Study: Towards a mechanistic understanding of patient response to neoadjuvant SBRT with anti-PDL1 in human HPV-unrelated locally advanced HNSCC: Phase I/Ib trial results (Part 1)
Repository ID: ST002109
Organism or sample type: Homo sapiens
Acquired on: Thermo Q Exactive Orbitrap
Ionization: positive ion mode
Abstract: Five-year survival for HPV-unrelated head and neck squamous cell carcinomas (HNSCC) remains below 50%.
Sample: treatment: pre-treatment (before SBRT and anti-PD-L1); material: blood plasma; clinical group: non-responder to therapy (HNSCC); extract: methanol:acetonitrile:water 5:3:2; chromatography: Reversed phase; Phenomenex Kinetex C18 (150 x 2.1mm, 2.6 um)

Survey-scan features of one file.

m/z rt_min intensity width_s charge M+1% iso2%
478.964 0.62 2.2e5 1 - - -
301.962 0.62 1.5e5 1 - - -
312.999 0.62 1.4e5 1 - - -
120.966 0.63 3.1e5 1 - - -
339.027 0.63 3.0e5 2 - - -
361.009 0.63 2.8e5 2 - - -
250.868 0.63 2.6e5 1 - - -
300.884 0.63 2.5e5 1 - - -
275.001 0.63 2.5e5 1 - - -
192.999 0.63 2.3e5 2 - - -
280.092 0.63 2.1e5 2 - - -
222.988 0.63 1.9e5 2 - - -
221.042 0.63 1.3e5 1 - - -
202.006 0.63 1.1e5 1 - - -
148.935 0.63 2.8e5 1 - - -
359.091 0.63 2.2e5 1 - - -
116.993 0.63 2.1e5 1 - - -
185.960 0.63 1.9e5 4 - - -
180.987 0.63 1.6e5 1 - - -
236.041 0.63 1.5e5 1 - - -
114.893 0.64 2.9e5 3 - - -
263.007 0.64 2.8e5 3 - - -
222.868 0.64 2.6e5 1 - - -
174.020 0.64 2.5e5 3 - - -
196.001 0.64 1.9e5 3 - - -
376.928 0.64 2.3e5 2 - - -
320.083 0.64 1.6e5 2 - - -
499.033 0.64 1.6e5 2 - - -
157.061 0.64 1.6e5 4 - - -
298.101 0.65 2.9e5 3 - - -
121.040 0.65 2.7e5 2 - - -
214.058 0.65 1.7e5 5 - - -
112.076 0.65 1.6e5 3 - - -
103.039 0.65 1.3e5 2 - - -
214.051 0.66 3.1e5 2 - - -
170.042 0.66 3.1e5 3 - - -
80.050 0.66 2.8e5 1 - - -
178.086 0.66 2.7e5 1 - - -
91.055 0.66 2.7e5 2 - - -
205.119 0.66 2.7e5 1 - - -
